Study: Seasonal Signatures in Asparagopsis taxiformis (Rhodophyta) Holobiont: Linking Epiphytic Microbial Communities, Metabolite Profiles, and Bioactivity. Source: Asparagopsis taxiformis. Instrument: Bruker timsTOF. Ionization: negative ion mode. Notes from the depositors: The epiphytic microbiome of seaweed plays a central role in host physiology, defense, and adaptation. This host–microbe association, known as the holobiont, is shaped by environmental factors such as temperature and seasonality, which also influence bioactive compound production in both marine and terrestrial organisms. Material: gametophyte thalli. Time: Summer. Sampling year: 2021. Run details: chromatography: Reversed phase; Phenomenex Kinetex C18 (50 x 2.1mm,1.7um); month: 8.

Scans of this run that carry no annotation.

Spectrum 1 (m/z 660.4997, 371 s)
VERY STRONG (> 70 %): [126.9046]
STRONG (30–70 %): [658.4976 660.4963]
MEDIUM (10–30 %): [116.9288 580.5699]

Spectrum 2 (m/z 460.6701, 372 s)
VERY STRONG (> 70 %): [126.9054]

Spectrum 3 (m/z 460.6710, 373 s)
VERY STRONG (> 70 %): [126.9039]

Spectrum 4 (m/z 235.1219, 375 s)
VERY STRONG (> 70 %): [235.1207]
STRONG (30–70 %): [177.0922 190.0954 178.0966]

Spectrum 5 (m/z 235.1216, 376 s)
VERY STRONG (> 70 %): [177.0933 235.1218]
STRONG (30–70 %): [220.1007 180.0787 178.0976]

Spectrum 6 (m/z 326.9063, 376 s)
VERY STRONG (> 70 %): [172.8404]

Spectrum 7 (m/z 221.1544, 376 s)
VERY STRONG (> 70 %): [221.1550]
MEDIUM (10–30 %): [205.1244]

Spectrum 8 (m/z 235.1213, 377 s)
VERY STRONG (> 70 %): [177.0935]

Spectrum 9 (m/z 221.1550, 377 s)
VERY STRONG (> 70 %): [221.1535]
STRONG (30–70 %): [135.0702]

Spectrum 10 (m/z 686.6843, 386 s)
VERY STRONG (> 70 %): [126.9042]
MEDIUM (10–30 %): [463.8397 465.8410 546.7536]

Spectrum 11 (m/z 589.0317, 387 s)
VERY STRONG (> 70 %): [126.9051]

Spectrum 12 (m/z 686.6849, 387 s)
VERY STRONG (> 70 %): [126.9051]
MEDIUM (10–30 %): [548.7549 465.8398 463.8375 684.6893 208.9081 511.8262]

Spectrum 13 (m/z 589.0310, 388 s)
VERY STRONG (> 70 %): [126.9049]

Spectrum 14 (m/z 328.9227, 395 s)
VERY STRONG (> 70 %): [329.2868]

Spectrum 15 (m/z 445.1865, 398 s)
VERY STRONG (> 70 %): [126.9041]
STRONG (30–70 %): [338.8697]

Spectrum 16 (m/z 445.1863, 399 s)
VERY STRONG (> 70 %): [371.2489]

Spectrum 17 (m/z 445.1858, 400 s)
VERY STRONG (> 70 %): [126.9052]

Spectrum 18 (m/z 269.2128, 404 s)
VERY STRONG (> 70 %): [269.2119]

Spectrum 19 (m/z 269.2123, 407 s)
VERY STRONG (> 70 %): [269.2126]
MEDIUM (10–30 %): [225.2250]

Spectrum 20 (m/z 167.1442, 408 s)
VERY STRONG (> 70 %): [109.0666]

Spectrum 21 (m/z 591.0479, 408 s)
VERY STRONG (> 70 %): [126.9047]

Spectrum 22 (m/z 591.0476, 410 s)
VERY STRONG (> 70 %): [126.9049]

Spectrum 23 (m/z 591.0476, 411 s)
VERY STRONG (> 70 %): [126.9046]

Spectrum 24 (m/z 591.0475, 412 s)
VERY STRONG (> 70 %): [126.9050]

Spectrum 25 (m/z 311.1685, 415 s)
VERY STRONG (> 70 %): [311.1670]

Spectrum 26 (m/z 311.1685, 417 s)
VERY STRONG (> 70 %): [311.1693]
MEDIUM (10–30 %): [183.0120]

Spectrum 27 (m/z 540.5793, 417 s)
VERY STRONG (> 70 %): [126.9050]

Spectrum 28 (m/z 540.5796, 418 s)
VERY STRONG (> 70 %): [126.9043]

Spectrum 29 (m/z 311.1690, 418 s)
VERY STRONG (> 70 %): [311.1688]

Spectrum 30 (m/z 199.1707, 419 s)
VERY STRONG (> 70 %): [199.1705]

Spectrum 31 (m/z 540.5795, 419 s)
VERY STRONG (> 70 %): [126.9055]

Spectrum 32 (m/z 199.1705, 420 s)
VERY STRONG (> 70 %): [199.1728]

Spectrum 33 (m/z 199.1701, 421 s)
VERY STRONG (> 70 %): [199.1731]
STRONG (30–70 %): [199.1653]

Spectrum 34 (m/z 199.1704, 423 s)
VERY STRONG (> 70 %): [199.1721]

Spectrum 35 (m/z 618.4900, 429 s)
VERY STRONG (> 70 %): [126.9047]

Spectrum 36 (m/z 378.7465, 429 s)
VERY STRONG (> 70 %): [115.6632]

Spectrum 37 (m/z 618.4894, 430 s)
VERY STRONG (> 70 %): [126.9050]
MEDIUM (10–30 %): [325.1828 190.8801]

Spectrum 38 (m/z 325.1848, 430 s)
VERY STRONG (> 70 %): [325.1840]

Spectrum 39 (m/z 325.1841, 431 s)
VERY STRONG (> 70 %): [325.1858]

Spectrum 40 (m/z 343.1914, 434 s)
VERY STRONG (> 70 %): [343.1911]

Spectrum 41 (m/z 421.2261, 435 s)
VERY STRONG (> 70 %): [421.2247]

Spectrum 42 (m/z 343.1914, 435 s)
VERY STRONG (> 70 %): [343.1910]
MEDIUM (10–30 %): [248.4617]

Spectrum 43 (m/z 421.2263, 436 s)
VERY STRONG (> 70 %): [421.2273]

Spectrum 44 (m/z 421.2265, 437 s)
VERY STRONG (> 70 %): [421.2268]
STRONG (30–70 %): [126.9061]

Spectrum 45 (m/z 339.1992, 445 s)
VERY STRONG (> 70 %): [339.1992]

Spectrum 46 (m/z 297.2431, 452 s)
VERY STRONG (> 70 %): [297.2441]
MEDIUM (10–30 %): [188.0093]

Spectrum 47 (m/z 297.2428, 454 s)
VERY STRONG (> 70 %): [297.2444]

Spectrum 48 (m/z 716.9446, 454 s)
VERY STRONG (> 70 %): [126.9051]

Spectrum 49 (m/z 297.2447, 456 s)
VERY STRONG (> 70 %): [297.2450]

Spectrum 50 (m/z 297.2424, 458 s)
VERY STRONG (> 70 %): [297.2424]

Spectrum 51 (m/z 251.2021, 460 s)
VERY STRONG (> 70 %): [206.9469]

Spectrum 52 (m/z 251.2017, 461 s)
VERY STRONG (> 70 %): [251.2015]
MEDIUM (10–30 %): [140.9749]

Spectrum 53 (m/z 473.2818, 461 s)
VERY STRONG (> 70 %): [473.2813]
MEDIUM (10–30 %): [126.9046]

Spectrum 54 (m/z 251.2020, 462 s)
VERY STRONG (> 70 %): [251.2029]

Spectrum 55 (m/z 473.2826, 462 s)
VERY STRONG (> 70 %): [473.2825]
MEDIUM (10–30 %): [126.9038]

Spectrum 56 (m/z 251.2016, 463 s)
VERY STRONG (> 70 %): [188.9375]

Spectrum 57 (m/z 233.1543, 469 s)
VERY STRONG (> 70 %): [233.1545]

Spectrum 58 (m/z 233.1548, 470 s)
VERY STRONG (> 70 %): [233.1545]
WEAK (≤ 10 %): [135.2804]

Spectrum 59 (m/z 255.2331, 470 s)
VERY STRONG (> 70 %): [255.2329]

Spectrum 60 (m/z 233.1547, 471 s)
VERY STRONG (> 70 %): [233.1549]

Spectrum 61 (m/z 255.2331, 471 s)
VERY STRONG (> 70 %): [255.2337]

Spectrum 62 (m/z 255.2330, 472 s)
VERY STRONG (> 70 %): [255.2324]

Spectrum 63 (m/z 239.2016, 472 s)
VERY STRONG (> 70 %): [239.2054]
STRONG (30–70 %): [203.0569 221.0657]

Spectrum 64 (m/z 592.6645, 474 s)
VERY STRONG (> 70 %): [126.9046]

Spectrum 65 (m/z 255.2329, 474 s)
VERY STRONG (> 70 %): [255.2331]
WEAK (≤ 10 %): [255.2593]

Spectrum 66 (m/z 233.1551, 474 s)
VERY STRONG (> 70 %): [233.1550]
WEAK (≤ 10 %): [126.8608]

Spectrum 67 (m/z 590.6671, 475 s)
VERY STRONG (> 70 %): [126.9049]

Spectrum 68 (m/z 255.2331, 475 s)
VERY STRONG (> 70 %): [255.2337]

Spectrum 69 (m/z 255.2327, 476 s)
VERY STRONG (> 70 %): [255.2330]
WEAK (≤ 10 %): [237.2254 155.0100]

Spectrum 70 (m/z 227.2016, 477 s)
VERY STRONG (> 70 %): [227.2010]
WEAK (≤ 10 %): [135.2512]

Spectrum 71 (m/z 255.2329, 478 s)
VERY STRONG (> 70 %): [255.2336]
WEAK (≤ 10 %): [132.1424]

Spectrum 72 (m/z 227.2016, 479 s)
VERY STRONG (> 70 %): [227.2009]
WEAK (≤ 10 %): [104.5559]

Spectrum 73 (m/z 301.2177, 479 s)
VERY STRONG (> 70 %): [255.2342]

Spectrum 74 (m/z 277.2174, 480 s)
VERY STRONG (> 70 %): [277.2155 126.9024]

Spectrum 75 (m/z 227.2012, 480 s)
VERY STRONG (> 70 %): [227.2016]
WEAK (≤ 10 %): [209.1926]

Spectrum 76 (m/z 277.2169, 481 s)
VERY STRONG (> 70 %): [277.2097]

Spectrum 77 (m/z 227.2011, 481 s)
VERY STRONG (> 70 %): [227.2018]

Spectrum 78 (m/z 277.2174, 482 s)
VERY STRONG (> 70 %): [277.2170]

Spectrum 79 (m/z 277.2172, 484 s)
VERY STRONG (> 70 %): [277.2167]
STRONG (30–70 %): [221.1594]

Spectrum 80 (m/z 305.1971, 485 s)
VERY STRONG (> 70 %): [219.0876]
STRONG (30–70 %): [289.1663 305.1993 161.1014]
MEDIUM (10–30 %): [290.1648]

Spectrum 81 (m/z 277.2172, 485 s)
VERY STRONG (> 70 %): [277.2176]

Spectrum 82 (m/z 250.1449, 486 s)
VERY STRONG (> 70 %): [250.1465]

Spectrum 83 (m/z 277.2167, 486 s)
VERY STRONG (> 70 %): [277.2163]

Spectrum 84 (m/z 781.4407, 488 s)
VERY STRONG (> 70 %): [126.9049 745.4627 781.4425]
MEDIUM (10–30 %): [745.4385 746.4745]

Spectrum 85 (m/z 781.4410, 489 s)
VERY STRONG (> 70 %): [126.9052 745.4622]
STRONG (30–70 %): [781.4456]
MEDIUM (10–30 %): [276.7973 746.4654 747.4720 160.9203 745.4395]

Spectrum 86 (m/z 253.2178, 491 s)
VERY STRONG (> 70 %): [253.2163]

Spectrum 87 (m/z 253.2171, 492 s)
VERY STRONG (> 70 %): [253.2170]

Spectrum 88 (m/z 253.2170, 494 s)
VERY STRONG (> 70 %): [253.2167]
WEAK (≤ 10 %): [206.1643]

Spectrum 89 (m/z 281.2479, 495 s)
VERY STRONG (> 70 %): [281.2497]

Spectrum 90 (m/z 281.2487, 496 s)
VERY STRONG (> 70 %): [281.2496]

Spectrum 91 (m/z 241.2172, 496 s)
VERY STRONG (> 70 %): [241.2189]
MEDIUM (10–30 %): [222.0696]
